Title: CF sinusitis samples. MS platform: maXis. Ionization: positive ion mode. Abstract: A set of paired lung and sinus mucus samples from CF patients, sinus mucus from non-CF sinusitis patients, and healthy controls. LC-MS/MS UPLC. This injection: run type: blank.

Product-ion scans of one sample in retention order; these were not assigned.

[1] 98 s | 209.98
<moz>97.96 106.96 115.97 116.47 116.93 120.95 122.95 124.98 125.48 133.98 134.95 142.99 143.99 158.97 163.97 176.98 186.96 191.96</moz>
<abundance>49 38 70 27 41 56 94 73 27 100 39 39 28 49 30 73 36 30</abundance>

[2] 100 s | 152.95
<moz>100.96 116.93 117.02 118.93 119.07 120.08 134.48 134.94 135.09 135.94 136.11 136.94 143.95 146.97 152.95</moz>
<abundance>17 86 5 20 8 16 20 100 16 14 20 22 9 15 40</abundance>

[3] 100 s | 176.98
<moz>101.95 106.94 120.94 120.95 121.95 122.95 138.95 140.96 143.95 150.96 153.07 156.96 157.96 158.97 166.97 168.97 174.97 176.98</moz>
<abundance>48 28 29 44 28 100 86 69 27 52 28 68 26 88 29 53 67 76</abundance>

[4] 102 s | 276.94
<moz>116.93 134.94 149.90 152.96 162.94 176.90 180.95 183.91 187.44 194.91 194.94 200.94 210.43 212.93 216.94 230.95 231.92 255.88</moz>
<abundance>83 100 36 50 38 56 35 60 37 35 60 64 35 36 37 32 32 34</abundance>

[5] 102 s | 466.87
<moz>242.11 276.90 298.40 305.90 316.87 330.91 334.87 336.83 350.88 352.87 353.88 358.18 370.36 370.89 389.52 407.83 412.84 445.84</moz>
<abundance>31 33 28 29 34 30 52 28 41 100 28 33 32 84 32 35 31 28</abundance>

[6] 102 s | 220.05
<moz>101.95 102.95 107.09 116.93 120.96 134.94 137.04 139.44 144.91 152.95 153.45 169.95 175.08 175.46 183.04 194.91 195.91 216.44</moz>
<abundance>55 42 51 71 45 79 43 44 62 100 52 42 51 52 46 44 50 53</abundance>

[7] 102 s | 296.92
<moz>151.02 185.91 196.01 201.41 202.88 206.45 209.41 220.92 221.98 231.09 231.43 239.95 252.95 260.90 261.42 279.90 280.91 296.92</moz>
<abundance>54 72 62 55 57 54 61 57 61 64 60 57 95 76 78 59 55 100</abundance>

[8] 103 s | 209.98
<moz>89.45 97.96 106.96 115.97 122.95 124.98 133.98 134.94 140.96 142.98 150.96 158.97 163.97 172.97 174.98 176.98 196.91 203.06</moz>
<abundance>32 36 37 23 34 27 100 34 71 42 27 37 33 20 41 31 27 22</abundance>

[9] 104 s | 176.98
<moz>100.96 119.97 120.95 122.95 124.95 134.94 134.98 138.95 140.96 141.96 150.96 156.97 158.97 159.97 163.96 168.97 174.98 176.98</moz>
<abundance>24 23 30 100 22 30 24 72 65 23 26 97 95 22 26 25 55 64</abundance>

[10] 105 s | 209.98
<moz>88.95 97.96 106.96 115.97 116.93 122.95 124.97 133.98 134.48 134.94 136.95 138.96 140.96 142.98 143.49 158.97 163.97 170.96</moz>
<abundance>27 56 43 81 22 31 60 100 22 34 27 34 49 82 22 54 23 33</abundance>

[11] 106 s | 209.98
<moz>88.95 97.96 106.96 116.93 120.96 122.95 124.98 127.94 133.98 140.96 142.98 153.06 158.97 159.97 160.92 174.99 176.98 194.99</moz>
<abundance>18 30 38 32 18 100 49 18 98 41 69 20 73 22 20 24 49 23</abundance>

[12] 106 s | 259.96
<moz>97.99 125.47 127.89 133.98 142.99 156.94 177.40 198.92 200.00 200.93 202.93 213.94 216.95 218.94 234.94 236.95 237.95 254.96</moz>
<abundance>27 47 27 100 28 27 28 33 30 49 27 29 31 65 45 67 35 51</abundance>

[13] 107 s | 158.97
<moz>88.96 89.08 106.96 107.97 115.97 116.93 120.96 122.94 124.97 129.96 134.94 138.96 139.95 142.99 143.99 148.94 156.96 158.98</moz>
<abundance>36 31 37 30 50 100 30 38 60 33 32 36 30 35 34 30 46 42</abundance>

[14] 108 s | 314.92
<moz>195.91 203.00 225.40 228.07 231.48 242.90 255.88 258.95 269.92 271.43 272.90 273.89 274.39 274.89 291.90 294.92 301.43 314.93</moz>
<abundance>38 39 38 41 36 38 61 36 66 40 42 73 36 44 100 48 36 43</abundance>

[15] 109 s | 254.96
<moz>115.98 131.00 165.90 168.44 168.93 195.41 195.93 198.93 199.93 200.92 203.43 210.93 216.93 234.94 236.95 242.94 252.96 254.96</moz>
<abundance>25 26 25 25 25 30 33 88 29 38 24 24 76 69 100 27 44 37</abundance>

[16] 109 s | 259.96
<moz>96.93 115.97 124.97 142.99 149.91 154.95 156.03 180.95 194.91 200.93 200.96 206.88 217.44 218.94 231.93 234.94 236.95 238.94</moz>
<abundance>33 31 34 35 30 35 33 38 35 100 63 31 35 41 33 40 64 37</abundance>

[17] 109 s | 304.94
<moz>84.96 97.99 188.46 192.95 224.90 226.91 227.89 230.93 235.42 236.87 237.88 242.91 245.85 245.90 250.91 263.91 265.91 281.93</moz>
<abundance>40 40 50 48 51 35 65 52 44 39 45 35 35 40 35 100 68 36</abundance>

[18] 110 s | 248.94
<moz>100.01 116.93 134.94 136.94 146.91 147.92 155.91 159.99 164.93 174.43 193.44 194.91 200.92 201.45 201.95 213.88 232.93 240.96</moz>
<abundance>45 44 45 49 46 55 45 51 100 52 50 67 44 43 58 52 55 48</abundance>

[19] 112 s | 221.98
<moz>89.97 107.98 116.93 122.95 123.92 134.94 137.97 140.96 150.96 152.95 154.96 162.94 170.96 176.96 178.94 190.92 195.32 212.93</moz>
<abundance>45 46 70 48 41 83 53 45 39 100 36 69 44 39 45 50 48 40</abundance>

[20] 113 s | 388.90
<moz>149.05 243.87 256.90 261.42 269.92 275.40 283.89 290.44 294.89 298.40 299.91 300.39 301.89 307.93 310.90 312.91 316.84 354.89</moz>
<abundance>52 60 80 71 64 57 65 54 98 51 50 51 57 51 57 65 60 100</abundance>

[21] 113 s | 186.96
<moz>90.95 106.97 107.46 120.94 125.97 132.93 133.98 134.94 140.95 142.98 152.95 154.50 155.45 155.96 158.97 164.46 172.03 182.99</moz>
<abundance>37 38 42 36 37 64 48 53 37 43 100 38 60 39 90 45 43 40</abundance>

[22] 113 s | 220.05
<moz>92.95 97.99 101.95 116.96 132.48 134.94 150.92 152.91 152.95 158.97 170.96 172.91 176.98 179.00 180.93 196.92 206.92 207.96</moz>
<abundance>35 30 30 29 36 100 30 33 28 29 54 34 43 34 40 29 35 28</abundance>

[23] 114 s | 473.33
<moz>263.88 283.86 285.36 309.88 311.86 329.91 330.88 335.55 337.90 365.86 381.19 386.37 388.84 389.83 407.87 411.85 428.83 473.32</moz>
<abundance>50 50 42 55 41 41 45 43 45 52 63 43 55 44 55 43 44 100</abundance>

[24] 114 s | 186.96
<moz>98.96 100.99 106.96 106.98 116.93 117.46 120.92 125.47 138.97 143.48 144.00 149.12 158.97 164.96 173.96 174.97 175.00 175.97</moz>
<abundance>43 45 54 42 50 45 42 46 42 51 43 43 100 48 50 41 50 45</abundance>

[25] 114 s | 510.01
<moz>259.18 299.92 309.91 321.87 323.85 330.39 346.89 352.87 360.22 367.45 368.18 370.89 374.37 386.90 388.91 394.89 411.98 417.36</moz>
<abundance>47 50 57 52 61 50 50 68 61 70 50 87 52 100 63 55 48 47</abundance>

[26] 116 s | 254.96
<moz>158.93 161.01 164.98 176.94 182.91 183.91 185.91 186.91 191.94 198.92 200.93 203.92 217.93 218.93 224.93 234.94 236.95 239.93</moz>
<abundance>47 29 29 30 29 34 36 35 29 47 46 33 42 71 29 100 81 91</abundance>

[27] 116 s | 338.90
<moz>226.91 238.43 239.42 251.90 262.86 263.88 269.11 270.87 273.92 276.89 278.91 289.90 294.91 296.91 299.90 300.40 304.92 313.41</moz>
<abundance>84 47 64 47 52 57 53 49 51 76 48 57 53 100 49 49 56 50</abundance>

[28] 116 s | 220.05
<moz>95.97 101.95 102.95 116.93 120.96 122.95 125.99 134.94 134.98 140.91 147.95 148.99 149.97 161.96 170.91 170.97 194.91 209.43</moz>
<abundance>32 45 27 100 29 25 30 74 29 28 27 32 28 31 23 35 25 24</abundance>

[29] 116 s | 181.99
<moz>64.65 88.95 97.96 106.96 116.93 118.94 120.95 124.97 125.47 125.98 133.98 134.94 140.96 153.09 154.96 158.97 170.96 176.94</moz>
<abundance>31 77 34 82 44 30 31 55 33 42 32 100 54 33 38 32 53 42</abundance>

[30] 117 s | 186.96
<moz>97.96 98.96 100.93 108.96 116.97 124.97 125.98 131.35 133.98 140.96 142.99 144.99 156.98 158.97 173.47 176.98 178.98 179.93</moz>
<abundance>47 53 53 45 47 46 44 43 47 100 47 52 48 44 82 43 45 42</abundance>

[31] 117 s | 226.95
<moz>97.99 100.93 104.01 120.92 120.95 136.93 151.91 152.95 155.92 167.91 177.90 179.91 182.94 191.94 197.94 200.00 200.95 210.14</moz>
<abundance>38 45 40 42 56 42 45 48 100 38 50 40 45 44 45 44 57 48</abundance>

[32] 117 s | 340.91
<moz>192.92 236.87 243.93 252.91 252.94 257.88 269.93 275.86 285.88 286.90 290.90 295.22 299.91 301.40 315.96 316.90 318.88 341.24</moz>
<abundance>52 50 100 47 56 61 52 53 51 50 77 59 55 49 51 54 48 50</abundance>

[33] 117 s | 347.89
<moz>212.92 221.93 231.93 233.90 240.42 247.01 249.92 260.92 261.88 269.92 271.38 280.38 287.91 291.92 298.90 299.85 299.91 300.91</moz>
<abundance>61 58 60 57 58 91 68 100 58 90 58 60 57 61 54 55 57 58</abundance>

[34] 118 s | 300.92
<moz>166.94 201.91 203.07 212.92 214.95 221.93 222.94 229.91 230.93 239.93 248.95 251.99 259.90 260.92 262.94 264.90 269.93 290.89</moz>
<abundance>53 92 54 59 61 72 54 53 50 52 89 52 59 60 53 100 53 58</abundance>

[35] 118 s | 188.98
<moz>100.45 100.99 105.94 116.94 118.94 122.95 131.43 131.95 131.97 138.93 140.96 145.09 152.96 161.96 174.00 176.98 186.93 188.98</moz>
<abundance>52 42 35 100 37 97 41 48 62 43 35 50 34 45 35 45 34 35</abundance>

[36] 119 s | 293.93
<moz>134.94 137.01 157.63 158.93 168.93 203.92 214.93 221.94 222.43 241.45 242.88 251.92 262.91 270.42 270.44 278.91 280.42 291.92</moz>
<abundance>100 43 41 43 44 49 42 45 46 42 48 43 52 48 51 54 43 45</abundance>

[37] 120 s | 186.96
<moz>99.46 100.96 115.97 116.94 116.97 118.95 122.95 125.48 126.97 128.99 133.98 134.48 134.98 140.96 142.99 173.95 176.98 184.98</moz>
<abundance>53 88 48 60 53 49 51 59 74 49 93 100 56 48 49 53 62 72</abundance>

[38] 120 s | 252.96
<moz>90.57 101.96 116.47 158.93 163.96 165.90 167.92 178.93 180.44 198.93 211.94 216.94 231.93 234.94 235.96 236.95 237.46 252.95</moz>
<abundance>45 42 41 50 47 72 74 43 44 51 45 100 45 55 62 99 46 50</abundance>

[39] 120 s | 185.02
<moz>88.95 97.96 98.46 100.93 101.95 106.96 115.97 116.47 122.95 124.97 125.97 133.95 133.98 134.94 142.04 143.98 152.96 163.96</moz>
<abundance>39 66 19 21 19 19 53 23 26 41 21 20 100 28 27 31 19 18</abundance>

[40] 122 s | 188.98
<moz>94.94 103.05 118.89 118.96 122.95 132.91 132.93 134.09 134.94 135.95 138.97 156.97 160.91 162.97 170.97 175.98 176.98 178.92</moz>
<abundance>52 43 37 24 40 41 17 45 47 45 54 11 52 32 39 34 100 33</abundance>

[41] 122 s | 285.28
<moz>97.00 149.13 157.92 168.93 182.88 195.91 196.93 210.89 212.92 213.19 216.91 222.92 234.92 247.89 261.42 267.44 269.92 270.43</moz>
<abundance>48 51 50 46 46 48 50 47 50 50 54 54 55 47 55 49 100 56</abundance>

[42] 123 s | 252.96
<moz>118.00 149.91 161.44 165.91 167.92 173.98 181.91 183.05 188.97 198.92 202.54 208.44 216.93 217.93 218.94 234.94 236.94 239.93</moz>
<abundance>27 49 34 29 52 30 35 27 29 71 28 41 80 28 100 63 90 55</abundance>

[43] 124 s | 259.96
<moz>106.96 124.98 125.47 125.98 133.98 134.48 184.99 194.91 200.93 201.93 212.92 213.94 216.93 218.94 229.41 234.94 236.95 252.94</moz>
<abundance>58 65 51 44 72 47 49 59 93 61 47 52 100 76 45 95 93 45</abundance>

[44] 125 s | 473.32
<moz>275.27 350.88 363.95 368.40 370.88 374.86 376.38 388.87 389.03 391.86 408.82 413.27 414.29 418.85 430.86 431.76 438.90 473.32</moz>
<abundance>73 55 58 63 56 74 74 55 70 63 58 88 88 56 58 60 63 100</abundance>

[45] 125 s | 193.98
<moz>116.93 120.95 123.04 127.94 133.91 133.98 134.90 134.98 137.99 140.97 154.96 158.97 160.91 161.96 168.93 176.94 179.95 182.47</moz>
<abundance>55 50 55 54 52 49 54 65 52 50 100 53 46 73 53 72 46 62</abundance>

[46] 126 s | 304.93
<moz>127.03 168.33 180.95 182.45 184.89 198.92 199.43 212.92 213.08 215.89 218.90 237.88 250.90 263.91 269.92 275.90 281.89 289.91</moz>
<abundance>55 62 57 50 50 51 60 60 55 50 50 87 57 100 54 65 54 58</abundance>

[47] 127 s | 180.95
<moz>97.97 110.96 111.97 116.93 117.44 124.94 128.94 134.94 135.94 135.98 140.96 142.99 143.13 152.95 156.99 170.97 176.99 178.44</moz>
<abundance>94 46 62 100 58 50 44 97 56 44 84 47 47 83 48 52 52 52</abundance>

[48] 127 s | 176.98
<moz>90.98 116.93 122.95 123.95 135.00 136.49 138.95 139.95 140.96 150.95 153.96 156.96 158.97 166.94 169.97 170.96 174.98 176.98</moz>
<abundance>29 35 52 31 24 25 76 32 69 25 23 31 100 21 21 21 45 33</abundance>

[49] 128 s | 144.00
<moz>89.45 98.46 99.80 107.47 109.02 115.97 116.47 116.93 118.15 120.94 122.94 133.98 134.94 138.95</moz>
<abundance>31 28 19 23 12 22 36 100 8 27 23 34 82 21</abundance>

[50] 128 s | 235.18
<moz>125.94 140.96 146.07 147.93 153.07 162.46 168.91 169.93 174.98 176.98 183.92 200.93 204.93 216.93 218.94 227.45 231.94 232.93</moz>
<abundance>58 46 55 57 45 52 55 80 52 52 51 88 57 49 100 47 54 48</abundance>

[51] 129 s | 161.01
<moz>97.96 101.96 104.01 112.98 113.00 115.97 116.93 118.82 126.97 133.91 134.95 137.98 139.96 140.96 142.99 158.96</moz>
<abundance>100 35 35 45 44 63 52 35 48 52 62 50 47 52 61 34</abundance>

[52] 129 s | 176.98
<moz>116.93 120.95 121.96 122.95 135.94 136.98 138.95 139.95 139.97 140.96 152.96 156.96 158.97 163.96 165.46 168.92 174.98 176.98</moz>
<abundance>23 31 16 41 16 17 85 17 23 44 20 33 86 18 21 19 22 100</abundance>

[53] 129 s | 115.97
<moz>93.93 97.99 100.96 115.97</moz>
<abundance>69 90 88 100</abundance>

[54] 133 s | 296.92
<moz>144.00 196.41 202.92 214.93 215.88 220.94 230.93 233.91 237.51 241.13 260.92 261.42 261.92 262.41 269.92 278.90 281.42 296.92</moz>
<abundance>42 44 42 81 45 41 70 41 42 42 100 46 52 42 72 98 44 72</abundance>

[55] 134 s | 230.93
<moz>97.99 116.93 136.93 145.95 152.91 156.92 158.93 158.96 168.92 169.44 173.05 173.93 174.93 182.93 183.93 196.92 208.54 212.92</moz>
<abundance>52 86 46 60 53 64 51 46 100 60 47 54 49 49 47 59 50 86</abundance>

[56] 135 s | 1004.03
<moz>96.28 173.91 814.74 832.68 834.80 835.34 840.03 852.68 879.99 900.64 910.63 928.63 938.11 944.01 944.92 945.01 946.01 947.05</moz>
<abundance>30 18 16 30 23 22 23 20 18 14 15 23 17 100 15 56 17 19</abundance>

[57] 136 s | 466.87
<moz>170.94 291.41 300.85 314.86 316.86 318.80 329.90 334.86 339.20 348.87 352.87 368.88 370.89 382.86 388.89 398.37 423.32 425.86</moz>
<abundance>41 35 35 57 60 35 35 55 35 51 76 37 100 39 36 37 37 47</abundance>

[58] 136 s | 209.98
<moz>97.96 106.96 115.97 116.47 116.93 122.95 124.97 133.98 134.98 140.96 142.98 148.03 158.97 162.46 163.96 170.97 176.98 194.91</moz>
<abundance>27 42 54 23 96 51 100 64 24 42 64 23 37 26 32 38 51 28</abundance>

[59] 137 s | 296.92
<moz>119.96 154.02 163.96 186.92 204.91 226.90 232.93 240.92 243.42 252.46 261.56 266.84 270.02 270.42 272.88 278.91 280.90 296.91</moz>
<abundance>51 63 54 87 66 68 52 61 74 52 61 55 54 65 55 100 56 83</abundance>

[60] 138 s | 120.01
<moz>116.93</moz>
<abundance>100</abundance>

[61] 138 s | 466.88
<moz>230.03 274.90 293.52 293.91 308.92 310.92 312.89 313.68 319.89 334.89 335.05 350.76 352.87 370.89 372.80 372.89 377.34 415.88</moz>
<abundance>32 52 30 32 42 53 32 35 31 31 36 35 37 100 53 45 32 40</abundance>

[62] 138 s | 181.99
<moz>88.95 95.95 97.97 100.93 106.97 115.97 116.93 122.95 124.97 129.12 133.98 134.94 140.98 142.99 148.94 154.96 154.99 156.96</moz>
<abundance>70 45 92 40 78 81 38 43 40 40 100 80 38 73 42 51 45 44</abundance>

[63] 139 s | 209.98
<moz>88.95 97.96 106.96 115.97 122.95 124.97 133.98 134.94 140.96 142.99 143.48 150.96 152.95 156.97 158.97 163.97 176.98 194.91</moz>
<abundance>30 23 31 53 30 26 100 22 42 53 33 23 32 18 34 25 31 42</abundance>

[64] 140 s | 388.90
<moz>205.09 214.93 249.47 253.43 259.91 261.45 274.89 286.83 288.83 291.90 294.90 307.90 312.89 317.85 329.90 335.21 354.88 372.90</moz>
<abundance>40 42 46 51 48 40 47 43 48 41 100 43 41 41 43 44 61 61</abundance>

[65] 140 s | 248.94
<moz>97.00 136.94 143.02 149.96 158.94 166.94 170.93 181.16 185.61 193.94 199.93 200.95 212.93 221.95 230.93 232.92 239.95 240.92</moz>
<abundance>54 47 50 62 76 49 47 62 48 51 76 100 64 57 54 50 52 57</abundance>

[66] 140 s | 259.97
<moz>97.96 97.99 111.96 115.97 124.97 133.98 142.99 145.96 198.92 200.93 201.93 208.43 218.94 233.97 236.95 248.94 254.96 255.96</moz>
<abundance>48 28 30 49 77 79 31 30 71 100 32 30 57 31 61 30 30 39</abundance>

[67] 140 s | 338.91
<moz>202.93 225.40 250.95 260.92 268.88 269.42 272.89 273.39 290.90 291.36 294.92 295.40 296.92 300.91 305.92 306.88 310.93 323.21</moz>
<abundance>48 52 53 100 60 52 61 51 90 58 83 58 51 63 56 50 54 52</abundance>

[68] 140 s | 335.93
<moz>97.99 134.94 182.93 185.91 217.94 224.89 234.94 235.37 243.35 258.88 261.42 266.90 274.90 283.39 290.90 298.93 302.87 312.91</moz>
<abundance>48 67 48 49 46 46 47 51 47 66 60 52 100 46 99 49 61 50</abundance>

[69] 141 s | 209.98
<moz>88.95 97.96 106.97 115.97 116.47 122.95 124.97 127.94 133.91 133.98 134.48 134.98 142.98 148.95 154.95 176.98 194.91 194.99</moz>
<abundance>40 22 68 66 43 97 38 22 21 100 34 21 54 36 23 71 48 24</abundance>

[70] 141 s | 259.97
<moz>115.97 124.98 133.98 142.99 163.97 172.41 173.00 173.93 175.95 176.90 180.92 198.92 201.95 214.94 216.95 220.94 234.94 236.95</moz>
<abundance>61 51 82 48 55 54 57 100 59 56 52 76 81 48 48 48 75 93</abundance>

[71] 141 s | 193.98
<moz>89.46 100.96 116.93 122.95 132.90 133.98 134.91 134.94 135.96 138.95 142.98 150.96 152.96 154.95 156.96 158.97 160.91 181.92</moz>
<abundance>35 100 100 46 33 46 39 39 36 45 42 43 35 34 42 35 39 37</abundance>

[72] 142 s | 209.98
<moz>88.95 89.46 97.00 97.96 106.96 107.46 115.97 116.93 122.95 124.97 133.98 140.96 142.99 145.95 154.49 158.97 163.96 176.98</moz>
<abundance>49 20 21 52 48 31 34 27 38 81 100 74 99 27 20 38 30 43</abundance>

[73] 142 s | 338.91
<moz>167.92 219.93 239.94 242.89 246.40 254.88 260.92 276.92 279.10 280.91 288.89 290.90 296.91 299.92 305.22 305.90 320.91 329.89</moz>
<abundance>35 35 35 50 35 35 100 45 34 40 42 34 54 39 39 39 35 39</abundance>

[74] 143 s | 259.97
<moz>97.96 107.02 115.97 133.98 136.95 142.99 170.97 197.93 198.91 200.93 206.92 210.43 212.93 218.94 219.94 234.94 236.95 239.90</moz>
<abundance>43 43 38 41 42 48 38 42 54 100 39 43 58 57 74 82 74 43</abundance>
